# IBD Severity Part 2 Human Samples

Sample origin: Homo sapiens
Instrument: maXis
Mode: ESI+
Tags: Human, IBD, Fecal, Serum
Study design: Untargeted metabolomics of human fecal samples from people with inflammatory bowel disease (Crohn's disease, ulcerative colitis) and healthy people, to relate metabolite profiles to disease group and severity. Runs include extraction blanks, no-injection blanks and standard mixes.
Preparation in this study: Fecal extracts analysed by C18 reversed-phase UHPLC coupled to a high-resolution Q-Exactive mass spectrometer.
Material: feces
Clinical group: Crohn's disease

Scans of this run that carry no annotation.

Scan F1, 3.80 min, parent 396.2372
       质荷比       相对强度
---------------------
   76.0648          4
   83.0860          9
  116.0673          6
  120.0805          5
  121.0860         13
  126.0891          5
  131.0009          5
  147.0827          5
  161.1235          4
  173.0480          6
  176.1075          5
  180.1019        100
  181.1043         15
  254.0771          5
  255.1243          5
  272.1625          4
  347.2893          4
  380.2711          5

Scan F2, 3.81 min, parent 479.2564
       质荷比       相对强度
---------------------
   70.0681          6
   86.0971         13
   93.0733          5
  110.0716         47
  111.0938          6
  116.0713          8
  120.0825         13
  126.0934         30
  131.0841         11
  145.0309          6
  148.1129          5
  153.1060          5
  156.0779         31
  165.0720          5
  168.1048         10
  180.1018        100
  182.1219          7
  213.1246          7
  216.0836          6
  223.1008          7
  256.0981          5
  269.0965          6
  270.1562          7
  275.1729          6
  285.0476          6
  289.2004          6
  292.1261          8
  303.1729          8
  306.1025          5
  336.1066          6
  374.0917          7
  420.2791          6
  431.1263          6
  438.2926         19
  466.2956          9

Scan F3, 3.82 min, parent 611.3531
       质荷比       相对强度
---------------------
   83.0854         12
  120.0816         11
  126.0925          7
  127.0957          7
  129.1044         10
  130.0861          8
  139.0476          6
  166.0863          9
  180.1017         50
  182.0801          7
  194.0531          6
  289.1517          8
  292.1613          7
  297.1645         10
  305.1830          7
  306.0620          7
  319.1602         11
  343.1656         16
  344.1714          9
  345.1816         39
  346.1848         12
  402.2057          6
  431.3383          6
  470.2639        100
  471.2682         44
  484.2463         27
  485.2466          8
  486.2607         55
  487.2657         12
  500.2527          7
  575.2842          7
  577.2220          7
  593.3358          9
  608.2747          7
  608.3455         13
  609.3239         40

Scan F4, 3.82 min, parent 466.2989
       质荷比       相对强度
---------------------
   70.0672         11
   83.0845         11
   84.0820          9
   95.0608         16
   95.0872         13
  110.0710         83
  111.0771         11
  119.0904         10
  126.0897         10
  127.0931          8
  131.0834         10
  133.1017         19
  156.0773         73
  162.0975          9
  168.1048         14
  180.1015        100
  181.1107         14
  185.1321         12
  202.0840          8
  208.0273         12
  211.1284          8
  226.0939          9
  263.0807         14
  291.0711         11
  338.1258         10
  343.1631         18
  344.1783         34
  345.1779         22
  357.2412          9
  378.1986         10
  405.2817          8
  420.2840         50
  421.2888         13
  422.2976         11
  448.2783         16
  464.2660          9

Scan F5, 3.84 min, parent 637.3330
       质荷比       相对强度
---------------------
  343.1658         35
  344.1736        100
  345.1767         23
  346.1797          3
  468.2505          3
  469.2566         19
  470.2598          7
  512.2389         15
  513.2430          4

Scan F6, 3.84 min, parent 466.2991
       质荷比       相对强度
---------------------
   67.0531         12
   70.0676         12
   84.0807          8
   95.0597         13
  107.0864         17
  110.0720        100
  112.0882          8
  116.1084          8
  120.0866          9
  126.0924         22
  131.0888          9
  148.1128         11
  156.0780         94
  175.0827         10
  180.1035         73
  181.1064         13
  214.0829          9
  220.0899          8
  250.1116          8
  266.0972          9
  270.0340          8
  271.0775          8
  301.1599          8
  327.1496          8
  343.1679         17
  344.1710         41
  345.1069         10
  345.1768         28
  346.1831          9
  367.1835          8
  385.1176          8
  387.2595          9
  420.2889         62
  421.2729          9
  422.3026         21
  446.3221         12

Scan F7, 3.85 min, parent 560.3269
       质荷比       相对强度
---------------------
   70.0653          5
   84.0816          6
   86.0976          9
   95.0606          6
  110.0710          6
  111.0435          5
  116.0684         12
  126.0917          5
  162.0918          6
  166.0856          9
  168.1000          9
  180.1015         40
  207.1131         36
  208.1118          8
  229.1247          7
  257.1494          5
  262.1575          8
  267.1457          9
  271.1474          7
  283.1695          6
  285.1731          5
  286.1562         10
  301.1676          6
  304.1700         21
  316.1097          7
  329.1634         44
  330.1631          6
  331.1665          5
  346.1888         33
  347.1959          7
  417.2533          6
  418.1973          7
  445.2594          6
  463.2661         20
  501.2791          6
  560.3204        100

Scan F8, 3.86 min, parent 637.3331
       质荷比       相对强度
---------------------
  343.1666         34
  344.1731        100
  345.1767         19
  346.1782          2
  468.2466          2
  469.2570         20
  470.2621          8
  510.2244          2
  512.2394         17
  513.2433          5

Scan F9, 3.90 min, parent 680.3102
       质荷比       相对强度
---------------------
  166.0860         30
  180.1001         21
  204.0665         13
  229.1513          7
  287.1487          7
  293.1477          7
  299.1386          8
  311.0762         12
  315.1310         15
  325.1210         21
  326.1228          9
  333.0637         16
  337.1206         71
  338.1210         17
  339.1313          7
  357.1466         13
  367.2100          9
  369.1443          7
  372.1933          7
  401.1319          7
  432.1915          8
  450.2000          9
  464.2201         40
  465.2188         18
  490.1991        100
  491.2016         27
  492.2060         17
  522.2242         53
  523.2297         36
  524.2431          7
  587.2523          7
  611.2557          9
  629.2613         19
  647.2765         38
  648.2758          8
  677.3148          8

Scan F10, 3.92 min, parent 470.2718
       质荷比       相对强度
---------------------
   83.0856          4
  108.0805          2
  110.0712         29
  111.0742          2
  124.0769          2
  126.0918          6
  156.0767         30
  157.0788          3
  166.0866         18
  178.0875          4
  180.1014         11
  213.1407          3
  272.1491          3
  285.1577          9
  286.1638          2
  303.1745          2
  344.1736         13
  345.1807        100
  346.1851         17
  347.1871          3
  422.2999          5
  468.3066         16
  470.2649         23

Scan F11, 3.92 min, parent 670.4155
       质荷比       相对强度
---------------------
   86.0971         14
  147.0453         14
  147.1174          6
  159.0902          7
  180.1016         76
  181.1072          6
  188.1656         19
  205.0866         32
  206.0906          9
  215.1422          8
  262.1508          7
  263.1241          8
  297.1260          6
  305.1894          7
  333.0645         10
  333.2186         36
  334.2192         10
  345.1415          7
  347.1646          7
  357.0603          6
  363.1253          9
  363.1982          8
  386.2084          7
  413.1709          7
  449.3164          7
  463.1229          6
  466.2354         14
  467.2431         12
  468.2227          8
  496.2237          6
  514.2604         11
  526.2169          6
  537.2937         32
  635.3154         13
  653.3696          7
  670.4064        100

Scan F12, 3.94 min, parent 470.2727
       质荷比       相对强度
---------------------
   83.0853          4
  108.0817          3
  109.1008          3
  110.0716         47
  111.0743          4
  120.0816          3
  126.0913          8
  148.0737          3
  156.0770         57
  157.0807          3
  166.0871         12
  167.0878          2
  178.0855          3
  180.1022         18
  226.1204          2
  272.1547          4
  285.1602          7
  286.1678          4
  301.1549          4
  303.1702          3
  327.1673          3
  344.1735          9
  345.1810        100
  346.1844         26
  347.1872          2
  422.3004          4
  468.3055         32
  470.2662         33

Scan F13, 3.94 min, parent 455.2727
       质荷比       相对强度
---------------------
  121.0710          3
  126.0890          3
  134.0923          3
  135.0907          5
  160.0802          4
  163.0877          9
  165.1018         16
  166.0908          3
  178.0898          4
  179.0813          6
  180.1003         13
  181.1056          5
  197.1064          4
  210.1211          3
  212.1306          6
  214.1362          4
  227.1183          3
  242.1666          3
  267.1263          3
  270.1591          6
  271.1438         34
  272.1468          8
  273.1505          4
  277.2205          4
  287.1656          4
  288.1685         37
  289.1743          5
  290.1713          4
  303.1664          4
  312.1739          9
  329.1758          4
  330.1820        100
  331.1832         21
  332.1813          8
  344.1772          3
  375.1209          5

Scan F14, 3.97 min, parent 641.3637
       质荷比       相对强度
---------------------
  120.0848          8
  126.0919         15
  150.0898         15
  168.1017         43
  178.0879         35
  180.1004         47
  196.0972         13
  275.1755         11
  285.1644          8
  287.1450          8
  291.1670          9
  293.1859         21
  303.1714         89
  304.1730         14
  321.1817        100
  322.1820         34
  323.1496          8
  324.1276         10
  327.1737          9
  343.1628         11
  365.1516         11
  377.1367         20
  388.2230         14
  434.1759          8
  466.2309         28
  467.2406          9
  484.2456         26
  485.2417         14
  498.2575         15
  513.3079         13
  518.2505         12
  591.3194         15
  593.3401         10
  638.3846         15
  639.3140          9
  639.3932          9

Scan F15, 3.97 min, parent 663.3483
       质荷比       相对强度
---------------------
  116.0716          4
  126.0923          3
  180.1006         12
  181.1064          2
  202.0857          2
  230.1051          3
  288.1378          2
  290.0990          3
  295.1735          2
  297.1671          2
  303.1682          4
  315.1337          2
  321.1772          7
  327.1729          4
  328.1572          2
  343.1635        100
  344.1684         20
  345.1667          3
  346.1416          2
  353.1696          2
  359.1277          6
  369.1323          2
  375.1541          3
  408.6649          2
  433.1987          3
  468.2474          2
  500.2279          2
  518.2516          4
  519.2412          2
  536.1425          2
  605.2874          2
  624.3073          2
  645.3363          2
  650.3008          2

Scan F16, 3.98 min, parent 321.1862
       质荷比       相对强度
---------------------
   81.0697          3
   83.0854         21
  107.0735          3
  108.0805        100
  109.0848          8
  122.0960         10
  126.0919         21
  127.0952          3
  132.0805          3
  134.0968          5
  136.0758         80
  137.0791          7
  149.0818          2
  150.0910         64
  151.0954          6
  168.1022         31
  178.0861         19
  179.0872          2
  196.0968         12
  233.1664          8
  247.1160          2
  261.1591          4
  275.1786          2

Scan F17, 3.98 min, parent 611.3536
       质荷比       相对强度
---------------------
  180.1016          7
  194.0812          3
  301.1559         10
  302.1568          2
  329.1510          6
  343.1646         18
  344.1729         39
  345.1775          9
  466.2323          3
  468.2489        100
  469.2539         37
  470.2568          5
  486.2557          5
  593.3336         70
  594.3362         29
  595.3397          4
  611.3472          6

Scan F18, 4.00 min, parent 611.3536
       质荷比       相对强度
---------------------
  126.0930          3
  168.0988          2
  180.1019         17
  181.1069          3
  194.0799          3
  301.1556         12
  302.1597          2
  329.1503          7
  330.1531          3
  331.1653          2
  343.1633         13
  344.1737         44
  345.1740          8
  346.1621          4
  359.1643          2
  360.1687          2
  466.2341          3
  467.2415          2
  468.2496        100
  469.2533         35
  470.2553          6
  471.2549          3
  486.2567          4
  593.3339         60
  594.3378         27
  595.3387          6
  609.3163          4

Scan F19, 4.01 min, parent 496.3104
       质荷比       相对强度
---------------------
   86.0964          6
  104.1048          4
  120.0922          3
  124.0765          3
  124.9980          5
  126.0919         10
  133.0843          3
  151.0940          4
  156.0763          3
  159.0859          5
  162.1342          4
  166.0849          4
  168.1008          8
  180.1019        100
  181.1053         20
  184.0731         32
  185.0764          7
  194.0737          5
  202.0871          4
  206.0836          5
  222.0418          4
  229.7427          3
  293.1753          3
  299.1258          5
  343.1749          6
  347.1880          5
  377.1693          3
  401.1485          3
  455.1524          3
  465.2567          4
  475.3614         10
  476.3667          5
  491.1208          4
  493.2318          3
  494.3070          3

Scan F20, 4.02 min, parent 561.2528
       质荷比       相对强度
---------------------
  126.0913         12
  133.0895          4
  166.0867          5
  168.1040          5
  173.1290          5
  178.1245          5
  180.1022        100
  181.1058         10
  182.0802          5
  195.1512          5
  202.0808          5
  206.0792          6
  213.0257          4
  239.0823          5
  244.0985          4
  254.1049          7
  263.1335          5
  301.1405          6
  313.1386          7
  315.1689          6
  367.1971          5
  372.1495          5
  388.1729          4
  415.1995          7
  417.1597          7
  418.1490         17
  420.1746          4
  424.1518          4
  434.1766          5
  436.1476          5
  457.6985          7
  488.1360          4
  512.2168          4
  543.2512          5
  558.3137          6
  559.3265          9

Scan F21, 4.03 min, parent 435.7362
       质荷比       相对强度
---------------------
   84.0810          6
   86.0962         17
  117.0588          5
  120.0812         51
  126.0912          8
  129.1009         24
  130.0638         18
  132.0804         30
  132.1005         11
  136.0768         23
  142.0643          7
  159.0924         77
  160.0974          8
  166.0845          7
  168.1041         10
  170.0596        100
  171.0649         15
  180.1030         17
  187.0854         10
  209.0941         14
  225.1387          6
  226.1205         12
  243.1512          9
  279.1716         11
  283.1427          9
  290.1058         11
  311.1371          9
  347.6707          5
  361.1848          6
  388.1993          5
  395.1689          5
  406.2052         11
  407.2206          7
  412.2022         14
  413.2052         10
  427.2251          6

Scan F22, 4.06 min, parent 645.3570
       质荷比       相对强度
---------------------
  120.0820          5
  126.0921          5
  180.1016         39
  263.1388          5
  303.1678         14
  330.1831          5
  347.1599          6
  350.1696          6
  359.1651          8
  361.1723          5
  363.1593          5
  365.1738          6
  377.1703         75
  378.1724         22
  379.1699          8
  393.1706         11
  464.2190          4
  466.2386         27
  467.2464          8
  468.2441          6
  484.2477         34
  485.2384         12
  500.2380          5
  501.2319          6
  502.2551        100
  503.2555         36
  504.2640          8
  518.2442          5
  591.3217          9
  592.3193         12
  609.3240         25
  610.3362          8
  627.3453          9
  628.3364          4
  642.3046          6
  643.3463          5

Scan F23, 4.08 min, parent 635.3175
       质荷比       相对强度
---------------------
  180.1033          7
  229.1564          2
  343.1282         15
  344.1299          2
  344.1767          3
  355.1647          2
  510.2244        100
  511.2288         35
  512.2320          7

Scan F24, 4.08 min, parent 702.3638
       质荷比       相对强度
---------------------
  120.0799          6
  136.0736          6
  148.0778          5
  180.1019         45
  181.0994          5
  287.1098          6
  289.1462          5
  303.1674          9
  317.1502          6
  331.1623          6
  337.1580          5
  365.1709          7
  400.1798          7
  428.3119          5
  432.1628          5
  444.6854          5
  452.1842         34
  459.8044          6
  464.2188          5
  469.5658          5
  471.1674          8
  515.2616          5
  555.1090          6
  577.2721         59
  578.2705         22
  578.3589          5
  579.2716         11
  597.5880          5
  622.0225          7
  644.0259          5
  647.5460          5
  666.3174          7
  699.2762          6
  699.3125          9
  700.3154          6
  702.3533        100

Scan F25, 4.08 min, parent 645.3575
       质荷比       相对强度
---------------------
  116.0717          7
  164.0684          5
  180.1035         28
  181.1025          6
  182.0809          8
  185.1672          6
  186.0853          4
  216.1044          5
  247.1455         11
  289.1532          5
  301.1601          5
  303.1700         10
  305.1834          6
  323.1601          6
  331.1592          4
  331.1885          9
  335.1570          4
  359.1608         10
  363.1582          4
  377.1701         81
  378.1747         20
  393.1598          8
  424.2279          5
  466.2310         31
  467.2462          6
  472.2414          7
  484.2427         22
  485.2413          7
  490.2587          4
  502.2561        100
  503.2582         46
  504.2666          9
  518.2552          8
  591.3187         14
  609.3206         17
  627.3405          7

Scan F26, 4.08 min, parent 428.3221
       质荷比       相对强度
---------------------
   70.0650          9
   83.0858          9
  100.0749         65
  105.0697          8
  107.0862         12
  120.0794         12
  126.0920         29
  127.0724          9
  128.0703        100
  129.0737         17
  131.0859          9
  135.1170         21
  140.1098         14
  147.1170         19
  156.1015         11
  158.1194         11
  161.0934          9
  161.1349         49
  163.1073         14
  164.1098          8
  168.1018         13
  173.1312         10
  180.1034         22
  189.1636          8
  215.1755          9
  243.1761          8
  247.0942          8
  255.2138         21
  256.2141          8
  273.2198         33
  297.1500          9
  349.1482          8
  383.2943         14
  410.3007         32
  412.3250         26
  413.3090          8

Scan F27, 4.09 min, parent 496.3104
       质荷比       相对强度
---------------------
   83.0859          3
   86.0979          7
  104.1085          3
  120.0465          2
  125.0000          4
  126.0916          8
  147.0659          3
  166.0628          3
  168.1046          4
  180.1017         18
  181.1053          3
  184.0740        100
  185.0752         10
  185.1318          2
  202.0844         18
  203.0854          3
  212.0712          2
  212.1355          2
  213.1194          3
  261.0617          2
  283.1165          2
  307.0994          3
  315.1714          4
  325.1555          6
  345.0748          2
  369.1445          5
  375.1574          2
  394.1445          2
  398.3410          7
  472.2347          3
  475.3604          3
  494.2270         16

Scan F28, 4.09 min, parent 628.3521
       质荷比       相对强度
---------------------
   72.0825          7
   86.0965          7
  168.1018          8
  180.1013         53
  181.1046         17
  275.1768          7
  291.1682          9
  303.1743         10
  319.1608          8
  327.1520          8
  347.1589          7
  351.1605          8
  355.2258          7
  359.1624          9
  360.1642          9
  377.1705        100
  378.1804         18
  444.2229          7
  465.1992          7
  466.2361         37
  467.2356          8
  468.2405         17
  469.2580          8
  470.3224          7
  484.2478         35
  485.2464         23
  500.2328         10
  502.2565         68
  503.2473         21
  591.3083          7
  593.3397          7
  609.3099          8
  610.3431          9
  625.3000          7
  626.2759          7
  628.3503         18

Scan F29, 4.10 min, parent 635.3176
       质荷比       相对强度
---------------------
   70.0653          6
   86.0955          3
  101.0724          3
  120.0830          5
  166.0807          3
  180.1030         21
  185.1641          6
  186.0885          3
  205.1003          4
  209.0874          4
  226.1215          8
  229.1556         34
  240.0870          3
  262.1595          4
  270.1776          6
  288.1373          3
  333.1522          6
  336.1621          3
  341.2196          3
  343.1298         24
  344.1310          7
  344.1746          3
  352.1611          4
  355.1629         17
  358.1922          3
  443.2697          4
  449.2203          3
  454.2345          3
  465.2532          4
  466.1907          3
  468.2510          4
  502.2283          3
  510.2225        100
  511.2293         36
  512.2252          8
  514.2726          3

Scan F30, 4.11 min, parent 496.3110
       质荷比       相对强度
---------------------
   83.0864         12
   87.0990          5
  110.0683          6
  124.9993          7
  144.0791          4
  146.0574          7
  150.0891          4
  152.0757          4
  160.0810          5
  166.0846         11
  168.1029          7
  180.1003         53
  184.0729         76
  185.0804          7
  190.0488          4
  191.0551          4
  202.0836        100
  203.0873         16
  241.1180          5
  245.1274          5
  311.1368          4
  313.1460          5
  315.1645         12
  321.0560          4
  325.1526          7
  326.1560          4
  327.1693          5
  338.1772          6
  343.1679          4
  369.1408         12
  371.1471          5
  398.3392          6
  416.3474          4
  475.3672          5
  494.2277         61

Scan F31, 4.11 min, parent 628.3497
       质荷比       相对强度
---------------------
  180.1025         10
  181.1071          2
  289.1512          3
  301.1561         11
  329.1491          3
  343.1669         12
  344.1741         37
  345.1747          9
  377.1735         11
  467.2214          3
  468.2497        100
  469.2534         39
  470.2547          9
  484.2532          2
  500.2762          2
  502.2566          5
  503.2501          4
  593.3331         77
  594.3375         29
  595.3402          7
  625.3664          3
  626.3670          3

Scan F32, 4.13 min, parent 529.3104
       质荷比       相对强度
---------------------
   83.0853          9
   84.0807         13
   86.0974          6
  117.0694          6
  120.0824          7
  126.0895          8
  147.1185          5
  148.1127         60
  151.0703          5
  159.0917          5
  163.1235         15
  167.0855          5
  168.1028         15
  175.1236         54
  176.0777          7
  176.1227          8
  180.1026        100
  181.1031         10
  188.0703          5
  199.1200          6
  201.1307          6
  202.0806          6
  221.0837          5
  237.1252         12
  238.1248          5
  291.1208          6
  293.1860          8
  311.1618          6
  353.1538          5
  385.1462          5
  461.1720          5
  461.2257          5
  465.2983          6
  466.2695          5
  478.2495          5
  529.3115         10

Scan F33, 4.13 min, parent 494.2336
       质荷比       相对强度
---------------------
   83.0855          8
   86.0980          9
  136.0775          9
  141.9984          6
  164.0697          7
  167.1149          7
  168.1010         20
  169.0541          6
  170.0811          6
  172.0772          6
  180.1009         31
  181.1022         10
  184.0735        100
  188.0735          7
  191.0544         10
  202.0850         72
  206.0786          6
  224.0674          6
  286.1415          6
  315.1698         21
  325.1554         11
  344.1736          7
  369.1462         10
  373.2122          6
  401.1436          6
  416.3602          6
  470.2603          6
  474.3550         10
  475.3431          6
  478.2931          7
  491.3327         11
  494.2303         34

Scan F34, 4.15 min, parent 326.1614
       质荷比       相对强度
---------------------
   83.0853         35
   84.0892         12
  124.0747         14
  125.0870         10
  126.0917        100
  127.0992         12
  180.0772          9
  180.1017         32
  206.0498         19
  212.9851          9
  216.1460         10
  224.0602         24
  236.0569          9
  254.0701         16
  255.0775          9
  286.1588         13
  295.1257         20
  315.0743          9
  326.1582         29

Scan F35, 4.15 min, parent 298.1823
       质荷比       相对强度
---------------------
   81.0693          4
   83.0861         64
   84.0882          6
   98.0973          4
  120.0825          4
  122.0967         11
  124.0775         24
  126.0922        100
  127.0941          8
  132.0807          4
  134.1002          4
  148.0749          5
  150.0921          4
  152.0699         11
  160.0758          5
  166.0875         59
  167.0916          8
  167.1695          4
  178.0859         22
  180.1025         19
  194.0848          4
  211.1252          4
  212.1303         13
  213.1368         23
  214.1431          6
  225.1363         12
  226.1458          6
  270.1380          7
  271.1463         13
  272.1515         20
  273.1641          5
  283.1424          7
  284.1524         13
  285.1605         95
  286.1674         16
  289.1497          4

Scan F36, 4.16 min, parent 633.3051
       质荷比       相对强度
---------------------
  130.0882          2
  168.1008          3
  180.1035         10
  194.1154          2
  344.1738          2
  345.1821          8
  383.1340         26
  384.1373          5
  401.1396         74
  402.1394         12
  470.2677         14
  471.2689          7
  472.2732          2
  482.2366          5
  506.1988          7
  507.1900          2
  508.2126        100
  509.2158         28
  510.2228          6
  512.2094          5
  524.2054          2
  525.2052          3
  526.2233         23
  527.2235          8
  570.7498          2
  595.3517         27
  596.3536         13
  615.3086          2
  617.3293          3
  622.0363          2
  631.2756          6
  633.2968         71

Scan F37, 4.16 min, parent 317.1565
       质荷比       相对强度
---------------------
   83.0861         71
   84.0890         12
   98.0602          9
  110.0671         13
  125.0858         10
  126.0905        100
  134.0980         14
  180.0981          7
  194.1214          7
  201.0683          8
  206.0489         29
  207.0466          8
  216.0870          8
  218.0498         23
  224.0599         33
  225.0629         14
  234.1026         16
  236.0612         22
  242.0713         56
  254.0714         36
  256.0654          7
  259.1416          7
  269.1452          7
  272.0816         22
  293.0963          8
  296.1504          7
  303.1430         10
  311.1077          7

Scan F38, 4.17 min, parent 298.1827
       质荷比       相对强度
---------------------
   83.0855         74
   84.0889          6
  108.0786          6
  120.0806          8
  122.0955          4
  124.0750         12
  126.0911        100
  127.0951          8
  132.0827          5
  134.0978         12
  145.0750          4
  150.0919          8
  152.0702         27
  160.0777          8
  164.0736          4
  166.0863         55
  167.0896          7
  168.1015          4
  178.0853         15
  180.1023         28
  194.0816          7
  199.1214          4
  212.1320          7
  213.1381         10
  214.1387          4
  225.1362          9
  226.1485          3
  227.1165          4
  250.9417          4
  252.1280          3
  267.1457          5
  271.1408         11
  272.1525         17
  273.1608          9
  285.1594         57
  286.1654         15

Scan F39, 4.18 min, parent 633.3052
       质荷比       相对强度
---------------------
  156.0762          3
  180.1000         15
  242.1490          3
  248.1235          3
  283.1413          3
  292.1483          3
  326.1362          6
  341.0862          3
  344.1755          3
  345.1762         11
  383.1289         28
  384.1295         10
  401.1386         63
  402.1410         18
  403.1487          3
  404.1398          3
  445.6674          5
  459.2393          3
  470.2623         14
  482.2405          6
  487.2044          3
  508.2104        100
  509.2144         24
  510.2165         14
  512.2368          5
  526.2194         13
  527.2462          3
  528.2181          4
  530.1917          3
  570.7451          3
  595.3488         23
  596.3484          9
  597.3651          5
  617.3251          5
  618.3391          3
  631.2786          3

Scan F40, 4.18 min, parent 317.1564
       质荷比       相对强度
---------------------
   83.0857         72
  118.0649         12
  126.0920        100
  134.0938          9
  147.0803         10
  180.0991         14
  196.0635          9
  201.0703          9
  206.0477         65
  218.0511         26
  224.0585         25
  236.0614         21
  240.0583          9
  242.0677         35
  245.1142          9
  254.0700         48
  255.1072          9
  259.1426         13
  268.0865         14
  272.0802         28
  305.1241          8
  310.1610         15
  315.1713         12
  317.1518         14
